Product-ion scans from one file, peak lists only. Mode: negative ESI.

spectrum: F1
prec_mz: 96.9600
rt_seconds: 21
mz: [78.9588, 79.9571, 96.9600]
ab: [381, 44, 999]

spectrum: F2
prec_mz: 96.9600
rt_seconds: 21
mz: [78.9588, 79.9571, 96.9601]
ab: [379, 42, 999]

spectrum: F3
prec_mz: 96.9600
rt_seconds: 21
mz: [78.9590, 79.9573, 96.9602]
ab: [382, 37, 999]

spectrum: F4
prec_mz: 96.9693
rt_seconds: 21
mz: [96.9601, 96.9693]
ab: [999, 249]

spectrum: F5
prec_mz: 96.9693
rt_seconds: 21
mz: [78.9588, 79.9571]
ab: [999, 73]

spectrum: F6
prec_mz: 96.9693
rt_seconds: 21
mz: [78.9589, 79.9572]
ab: [999, 84]

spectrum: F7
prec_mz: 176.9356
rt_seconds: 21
mz: [96.9693, 98.9641, 176.9356]
ab: [999, 28, 119]

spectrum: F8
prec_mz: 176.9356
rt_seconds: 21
mz: [78.9587, 96.9599, 158.9252, 176.9357]
ab: [999, 116, 356, 410]

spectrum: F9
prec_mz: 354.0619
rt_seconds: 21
mz: [78.9588, 96.9599, 96.9693]
ab: [56, 999, 456]

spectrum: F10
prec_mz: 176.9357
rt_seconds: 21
mz: [78.9588, 96.9601, 158.9257, 176.9361]
ab: [999, 356, 363, 394]

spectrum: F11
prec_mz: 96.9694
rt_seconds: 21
mz: [78.9589]
ab: [999]

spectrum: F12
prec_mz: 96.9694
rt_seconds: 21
mz: [78.9589]
ab: [999]

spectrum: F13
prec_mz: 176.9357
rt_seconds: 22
mz: [78.9588, 96.9600, 158.9255, 176.9360]
ab: [999, 345, 368, 409]

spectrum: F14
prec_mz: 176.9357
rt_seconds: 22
mz: [78.9588, 158.9255, 176.9360]
ab: [999, 342, 401]

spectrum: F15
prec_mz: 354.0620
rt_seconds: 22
mz: [78.9588, 96.9600, 96.9693, 354.0664]
ab: [38, 999, 299, 78]

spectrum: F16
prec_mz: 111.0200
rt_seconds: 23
mz: [67.0187, 111.0200]
ab: [999, 974]

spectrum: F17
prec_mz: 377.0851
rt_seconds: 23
mz: [341.1084, 377.0855]
ab: [50, 999]

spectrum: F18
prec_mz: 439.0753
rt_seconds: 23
mz: [78.9588, 96.9602, 96.9692]
ab: [62, 999, 324]

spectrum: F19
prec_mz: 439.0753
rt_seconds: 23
mz: [78.9588, 96.9601, 96.9694]
ab: [131, 999, 867]

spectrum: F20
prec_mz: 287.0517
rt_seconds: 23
mz: [111.0200]
ab: [999]

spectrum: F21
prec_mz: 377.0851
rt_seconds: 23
mz: [341.1085, 377.0856]
ab: [46, 999]

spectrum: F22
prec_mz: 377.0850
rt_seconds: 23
mz: [341.1085, 377.0856]
ab: [42, 999]

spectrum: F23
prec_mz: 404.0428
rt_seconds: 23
mz: [61.9879, 96.9601, 306.0763]
ab: [73, 999, 32]

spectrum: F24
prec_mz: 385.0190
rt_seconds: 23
mz: [96.9601, 111.0200, 287.0520]
ab: [413, 999, 753]

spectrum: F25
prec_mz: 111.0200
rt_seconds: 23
mz: [67.0186]
ab: [999]

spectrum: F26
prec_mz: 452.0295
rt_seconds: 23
mz: [96.9694, 98.9642, 242.0800, 354.0626, 355.0659, 452.0295]
ab: [999, 53, 95, 347, 29, 128]

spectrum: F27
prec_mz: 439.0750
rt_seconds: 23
mz: [78.9589, 96.9602, 96.9691]
ab: [44, 999, 218]

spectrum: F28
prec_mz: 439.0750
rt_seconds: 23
mz: [78.9589, 96.9602, 96.9694]
ab: [96, 999, 623]

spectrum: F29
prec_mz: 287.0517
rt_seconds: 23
mz: [111.0200]
ab: [999]

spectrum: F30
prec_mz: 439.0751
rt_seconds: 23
mz: [78.9588, 96.9600, 96.9690]
ab: [39, 999, 220]

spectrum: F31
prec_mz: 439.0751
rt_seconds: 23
mz: [78.9589, 96.9602, 96.9695]
ab: [94, 999, 630]

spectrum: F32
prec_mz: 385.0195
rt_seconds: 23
mz: [287.0522, 288.0557, 373.0902, 377.0856, 378.0891, 379.0821, 385.0197]
ab: [999, 109, 22, 290, 33, 114, 534]

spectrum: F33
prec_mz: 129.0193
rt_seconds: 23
mz: [85.0294, 129.0196]
ab: [999, 88]

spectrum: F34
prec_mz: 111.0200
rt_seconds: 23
mz: [67.0186, 111.0199]
ab: [999, 647]

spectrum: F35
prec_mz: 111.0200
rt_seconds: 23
mz: [67.0187, 111.0199]
ab: [999, 995]

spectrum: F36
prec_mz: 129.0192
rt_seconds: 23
mz: [85.0292, 129.0192]
ab: [999, 83]

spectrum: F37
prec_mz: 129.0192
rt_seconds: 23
mz: [85.0293, 129.0195]
ab: [999, 102]

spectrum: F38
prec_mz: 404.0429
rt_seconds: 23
mz: [61.9880, 96.9601, 404.0462]
ab: [41, 999, 20]

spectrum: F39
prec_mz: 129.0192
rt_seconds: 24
mz: [85.0294, 129.0194]
ab: [999, 84]

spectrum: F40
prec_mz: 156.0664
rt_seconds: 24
mz: [112.0237, 156.0667]
ab: [56, 999]

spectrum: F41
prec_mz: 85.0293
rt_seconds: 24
mz: [85.0294]
ab: [999]

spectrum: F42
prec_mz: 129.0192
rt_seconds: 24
mz: [85.0294, 129.0194]
ab: [999, 68]

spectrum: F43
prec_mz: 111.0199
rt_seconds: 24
mz: [67.0185, 111.0197]
ab: [999, 449]

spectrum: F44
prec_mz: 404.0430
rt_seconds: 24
mz: [61.9880, 96.9601, 404.0462]
ab: [38, 999, 24]

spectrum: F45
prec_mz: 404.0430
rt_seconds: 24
mz: [61.9879, 96.9601]
ab: [578, 999]

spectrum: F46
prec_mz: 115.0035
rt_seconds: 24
mz: [71.0135, 115.0037]
ab: [999, 150]

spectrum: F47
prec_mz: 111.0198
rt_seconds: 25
mz: [67.0185, 111.0198]
ab: [999, 575]

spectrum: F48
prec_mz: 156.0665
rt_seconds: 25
mz: [112.0236, 156.0665]
ab: [45, 999]

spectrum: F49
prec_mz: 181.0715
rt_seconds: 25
mz: [180.0664, 181.0716]
ab: [59, 999]

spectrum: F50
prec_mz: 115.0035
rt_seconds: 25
mz: [71.0135]
ab: [999]

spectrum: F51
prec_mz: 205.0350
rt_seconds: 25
mz: [205.0350]
ab: [999]

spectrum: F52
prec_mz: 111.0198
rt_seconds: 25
mz: [67.0185]
ab: [999]

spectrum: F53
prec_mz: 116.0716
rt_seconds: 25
mz: [74.0245, 116.0717]
ab: [108, 999]

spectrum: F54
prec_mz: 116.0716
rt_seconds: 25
mz: [73.0292, 116.0717]
ab: [376, 999]

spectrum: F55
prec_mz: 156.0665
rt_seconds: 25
mz: [112.0236, 156.0667]
ab: [62, 999]

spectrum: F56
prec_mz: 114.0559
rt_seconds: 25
mz: [114.0558]
ab: [999]

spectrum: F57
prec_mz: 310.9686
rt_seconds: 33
mz: [85.0294, 87.0087, 111.0088, 191.0198, 310.9683]
ab: [45, 70, 363, 999, 47]

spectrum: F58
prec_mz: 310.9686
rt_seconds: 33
mz: [85.0293, 87.0086, 111.0087, 191.0199, 310.9694]
ab: [51, 80, 360, 999, 39]

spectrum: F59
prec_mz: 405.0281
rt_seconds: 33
mz: [306.0762, 307.0801, 308.0719, 405.0282]
ab: [999, 97, 41, 473]

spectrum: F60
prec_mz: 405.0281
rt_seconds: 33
mz: [111.0087, 191.0198, 405.0281]
ab: [349, 999, 176]

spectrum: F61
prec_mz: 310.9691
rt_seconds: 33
mz: [85.0294, 87.0087, 111.0089, 191.0199, 310.9694]
ab: [49, 77, 355, 999, 42]

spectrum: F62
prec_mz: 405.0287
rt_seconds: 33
mz: [111.0088, 191.0200, 405.0294]
ab: [386, 999, 180]

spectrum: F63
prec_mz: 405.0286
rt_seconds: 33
mz: [111.0089, 191.0199, 405.0289]
ab: [334, 999, 195]

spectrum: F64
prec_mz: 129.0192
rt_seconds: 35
mz: [85.0294, 129.0195]
ab: [999, 96]

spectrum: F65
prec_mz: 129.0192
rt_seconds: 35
mz: [85.0293, 129.0196]
ab: [999, 83]

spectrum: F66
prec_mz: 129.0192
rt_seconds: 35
mz: [85.0294, 129.0197]
ab: [999, 112]

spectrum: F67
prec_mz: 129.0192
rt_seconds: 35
mz: [85.0293, 129.0194]
ab: [999, 97]

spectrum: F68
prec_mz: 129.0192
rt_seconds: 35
mz: [85.0293, 129.0196]
ab: [999, 79]

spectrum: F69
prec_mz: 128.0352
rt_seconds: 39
mz: [128.0353]
ab: [999]

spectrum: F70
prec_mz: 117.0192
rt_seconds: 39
mz: [73.0293, 117.0193]
ab: [999, 224]

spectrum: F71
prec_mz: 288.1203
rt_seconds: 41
mz: [195.0774, 270.1096, 288.1204]
ab: [224, 426, 999]

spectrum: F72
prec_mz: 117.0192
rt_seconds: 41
mz: [73.0292, 117.0194]
ab: [999, 207]

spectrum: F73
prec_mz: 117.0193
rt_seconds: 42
mz: [117.0193]
ab: [999]

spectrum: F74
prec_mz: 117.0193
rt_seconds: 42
mz: [73.0292]
ab: [999]

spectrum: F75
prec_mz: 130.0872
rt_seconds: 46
mz: [61.9880, 130.0873]
ab: [220, 999]

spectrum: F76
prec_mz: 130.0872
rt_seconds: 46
mz: [61.9880, 130.0872]
ab: [999, 392]

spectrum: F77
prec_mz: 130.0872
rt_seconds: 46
mz: [61.9879, 130.0871]
ab: [427, 999]

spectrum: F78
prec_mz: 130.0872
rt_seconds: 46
mz: [61.9879, 130.0873]
ab: [259, 999]

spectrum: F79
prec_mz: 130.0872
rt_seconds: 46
mz: [61.9880, 130.0872]
ab: [999, 217]

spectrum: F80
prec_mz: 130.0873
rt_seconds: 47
mz: [61.9880, 88.0403, 130.0873]
ab: [430, 376, 999]

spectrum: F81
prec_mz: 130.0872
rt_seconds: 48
mz: [130.0873]
ab: [999]

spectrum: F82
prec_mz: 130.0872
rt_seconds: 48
mz: [61.9879, 130.0874]
ab: [336, 999]

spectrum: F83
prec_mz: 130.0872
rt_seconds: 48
mz: [61.9879, 130.0872]
ab: [999, 314]

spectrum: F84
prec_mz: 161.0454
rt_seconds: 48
mz: [161.0453]
ab: [999]

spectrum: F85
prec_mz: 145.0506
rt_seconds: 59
mz: [127.0401, 145.0506]
ab: [601, 999]

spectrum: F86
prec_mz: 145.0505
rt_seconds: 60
mz: [145.0505]
ab: [999]

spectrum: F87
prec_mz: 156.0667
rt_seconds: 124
mz: [156.0667]
ab: [999]

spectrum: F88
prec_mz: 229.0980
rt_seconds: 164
mz: [229.0980]
ab: [999]

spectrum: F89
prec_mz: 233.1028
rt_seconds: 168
mz: [233.1028]
ab: [999]

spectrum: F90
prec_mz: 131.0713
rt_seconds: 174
mz: [85.0658, 131.0714]
ab: [999, 887]

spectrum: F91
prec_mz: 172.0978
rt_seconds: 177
mz: [130.0873, 172.0982]
ab: [999, 292]

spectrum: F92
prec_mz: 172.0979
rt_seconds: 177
mz: [130.0872, 172.0977]
ab: [999, 324]

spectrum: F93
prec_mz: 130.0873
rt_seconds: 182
mz: [61.9880, 130.0871]
ab: [999, 300]

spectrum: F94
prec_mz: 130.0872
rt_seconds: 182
mz: [61.9880, 130.0873]
ab: [999, 403]

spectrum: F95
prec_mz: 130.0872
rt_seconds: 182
mz: [61.9880, 130.0871]
ab: [999, 268]

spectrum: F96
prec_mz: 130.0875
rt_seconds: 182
mz: [130.0874]
ab: [999]

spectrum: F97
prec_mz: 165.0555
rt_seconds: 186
mz: [165.0554]
ab: [999]

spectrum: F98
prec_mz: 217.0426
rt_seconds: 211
mz: [217.0425]
ab: [999]

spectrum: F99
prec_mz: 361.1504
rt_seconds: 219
mz: [83.0499, 361.1503]
ab: [476, 999]

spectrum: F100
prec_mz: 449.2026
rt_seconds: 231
mz: [449.2027]
ab: [999]
